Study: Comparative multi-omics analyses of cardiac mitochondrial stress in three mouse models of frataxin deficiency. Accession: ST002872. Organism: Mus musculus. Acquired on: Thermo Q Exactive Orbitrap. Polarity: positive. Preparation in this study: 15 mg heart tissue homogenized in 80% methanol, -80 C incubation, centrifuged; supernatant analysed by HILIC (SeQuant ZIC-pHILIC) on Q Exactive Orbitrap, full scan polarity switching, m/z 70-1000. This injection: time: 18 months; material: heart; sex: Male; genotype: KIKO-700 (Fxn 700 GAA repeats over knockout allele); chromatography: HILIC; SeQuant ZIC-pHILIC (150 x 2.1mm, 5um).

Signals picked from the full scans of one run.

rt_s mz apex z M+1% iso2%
691 335.064 2.1e5 - - -
691 359.148 1.4e5 - - -
691 317.096 1.2e5 - - -
691 208.064 1.1e5 - - -
691 227.061 1.1e5 - - -
691 613.179 1.1e5 - - -
691 161.071 1.0e5 - - -
691 80.050 9.9e4 - - -
691 195.032 9.8e4 - - -
691 337.080 9.4e4 - - -
691 186.034 9.3e4 - - -
691 304.101 9.2e4 - - -
691 110.071 8.2e4 - - -
691 169.080 8.0e4 - - -
691 502.096 8.0e4 - - -
691 128.082 6.7e4 - - -
691 142.050 5.0e4 - - -
691 163.116 4.4e4 - - -
691 273.066 2.7e4 - - -
693 148.072 2.8e5 - - -
693 233.150 2.5e5 - - -
693 435.128 2.0e5 - - -
693 339.065 1.3e5 - - -
693 220.025 1.1e5 - - -
693 339.078 1.1e5 - - -
693 148.499 9.1e4 - - -
693 180.087 8.7e4 - - -
693 464.136 8.5e4 - - -
693 361.060 7.4e4 - - -
693 136.022 7.3e4 - - -
693 594.400 7.2e4 - - -
693 215.223 7.2e4 - - -
693 252.083 5.8e4 - - -
693 111.092 5.8e4 - - -
693 275.171 5.1e4 - - -
693 420.332 5.0e4 - - -
693 151.061 4.6e4 - - -
693 74.013 4.2e4 - - -
693 126.092 3.8e4 - - -
693 124.051 3.8e4 - - -
693 345.085 3.1e4 - - -
694 688.115 2.1e5 1 31 -
694 296.051 2.0e5 - - -
694 355.042 1.1e5 - - -
694 148.086 9.4e4 - - -
694 348.079 9.2e4 - - -
694 148.037 7.9e4 - - -
694 213.160 6.6e4 - - -
694 230.051 6.3e4 - - -
694 233.051 5.5e4 - - -
694 323.182 5.4e4 - - -
694 149.024 5.3e4 - - -
694 539.089 5.3e4 - - -
694 75.031 5.1e4 - - -
694 181.097 4.9e4 - - -
694 76.076 4.7e4 - - -
695 130.056 1.6e5 - - -
695 310.057 1.2e5 - - -
695 206.114 8.7e4 - - -
695 180.045 7.9e4 - - -
695 130.061 7.4e4 - - -
695 115.095 7.1e4 - - -
695 142.123 6.1e4 - - -
695 114.062 5.9e4 - - -
695 213.094 4.5e4 - - -
695 239.150 4.5e4 - - -
695 728.107 4.5e4 - - -
695 276.155 4.2e4 - - -
695 182.081 4.1e4 - - -
695 436.143 4.0e4 - - -
695 85.346 3.0e4 - - -
695 131.056 2.9e4 - - -
696 261.156 2.9e5 1 12 -
696 120.066 1.8e5 - - -
696 790.106 1.8e5 - - -
696 199.181 9.9e4 - - -
696 274.103 8.9e4 - - -
696 706.125 6.4e4 - - -
696 652.230 5.6e4 - - -
696 117.102 4.9e4 - - -
696 758.222 4.8e4 - - -
696 812.086 4.6e4 - - -
696 373.322 4.6e4 - - -
696 98.060 4.3e4 - - -
696 294.088 4.1e4 - - -
696 232.040 4.1e4 - - -
697 288.119 1.1e5 - - -
697 319.120 8.8e4 - - -
697 158.081 8.7e4 - - -
697 97.076 8.7e4 - - -
697 157.134 6.9e4 - - -
697 836.178 5.7e4 - - -
697 180.066 5.3e4 - - -
697 177.066 4.8e4 - - -
697 684.203 4.3e4 - - -
697 230.096 4.2e4 - - -
697 246.120 3.6e4 - - -
697 165.102 3.4e4 - - -
697 158.118 3.4e4 - - -
697 222.113 3.0e4 - - -
697 207.124 2.9e4 - - -
699 285.120 2.0e5 1 19 -
699 254.069 1.1e5 - - -
699 337.561 9.0e4 - - -
699 259.191 4.6e4 - - -
699 559.096 4.3e4 - - -
700 319.045 1.6e5 - - -
700 442.186 1.1e5 - - -
700 303.068 1.1e5 - - -
700 325.050 5.3e4 - - -
700 791.107 4.8e4 - - -
700 341.027 4.7e4 - - -
700 187.108 4.4e4 - - -
700 144.048 4.0e4 - - -
700 316.080 3.5e4 - - -
700 120.081 3.3e4 - - -
700 147.084 3.0e4 - - -
701 148.080 2.5e5 1 13 -
701 452.083 7.8e4 - - -
701 533.079 7.2e4 - - -
701 281.098 7.1e4 - - -
701 114.071 6.6e4 - - -
701 115.050 6.4e4 - - -
701 163.079 5.7e4 - - -
701 166.052 4.1e4 - - -
701 198.168 3.6e4 - - -
701 218.114 3.4e4 - - -
701 182.093 3.2e4 - - -
701 155.045 2.6e4 - - -
702 347.229 2.7e5 1 18 -
702 232.101 1.9e5 - - -
702 271.104 1.6e5 - - -
702 135.042 5.8e4 - - -
702 72.081 5.0e4 - - -
702 242.064 4.5e4 - - -
702 160.061 3.6e4 - - -
702 163.076 3.3e4 - - -
702 203.126 3.1e4 - - -
702 160.076 2.5e4 - - -
704 74.024 2.7e5 - - -
704 175.072 2.0e5 - - -
704 255.065 9.1e4 - - -
704 663.143 7.9e4 - - -
704 219.098 6.9e4 - - -
704 291.069 6.2e4 - - -
704 330.554 6.2e4 - - -
704 424.077 4.5e4 - - -
704 216.036 4.4e4 - - -
704 373.208 3.9e4 - - -
704 145.134 3.5e4 - - -
704 118.065 3.5e4 - - -
704 193.983 2.9e4 - - -
704 257.062 2.7e4 - - -
704 87.055 2.6e4 - - -
705 438.067 1.2e5 - - -
705 273.120 5.8e4 - - -
705 328.125 5.4e4 - - -
705 557.116 4.3e4 - - -
705 638.214 4.2e4 - - -
705 150.078 3.6e4 - - -
705 122.086 3.4e4 - - -
705 259.060 3.2e4 - - -
705 290.054 3.2e4 - - -
706 276.119 3.3e5 1 13 -
706 134.040 1.2e5 - - -
706 267.083 9.5e4 - - -
706 422.090 7.8e4 - - -
706 255.059 5.2e4 - - -
706 167.093 5.2e4 - - -
706 134.052 4.8e4 - - -
706 259.051 3.8e4 - - -
706 169.986 3.7e4 - - -
706 161.092 2.6e4 - - -
707 156.027 1.7e5 - - -
707 311.034 1.3e5 - - -
707 291.041 6.7e4 - - -
707 247.129 5.3e4 - - -
707 262.093 4.3e4 - - -
707 233.077 4.2e4 - - -
707 163.116 3.6e4 - - -
707 114.072 2.7e4 - - -
707 107.070 2.7e4 - - -
709 289.052 2.4e5 - - -
709 527.159 2.0e5 1 17 -
709 232.141 2.0e5 - - -
709 327.011 1.4e5 - - -
709 333.028 1.2e5 - - -
709 256.093 1.1e5 - - -
709 254.045 1.1e5 - - -
709 271.046 1.1e5 - - -
709 298.102 4.6e4 - - -
709 328.075 4.1e4 - - -
709 290.085 3.6e4 - - -
709 219.036 3.5e4 - - -
709 460.050 3.4e4 - - -
709 150.059 3.0e4 - - -
709 332.157 2.8e4 - - -
709 273.040 2.8e4 - - -
710 250.051 1.4e5 - - -
710 204.135 9.1e4 - - -
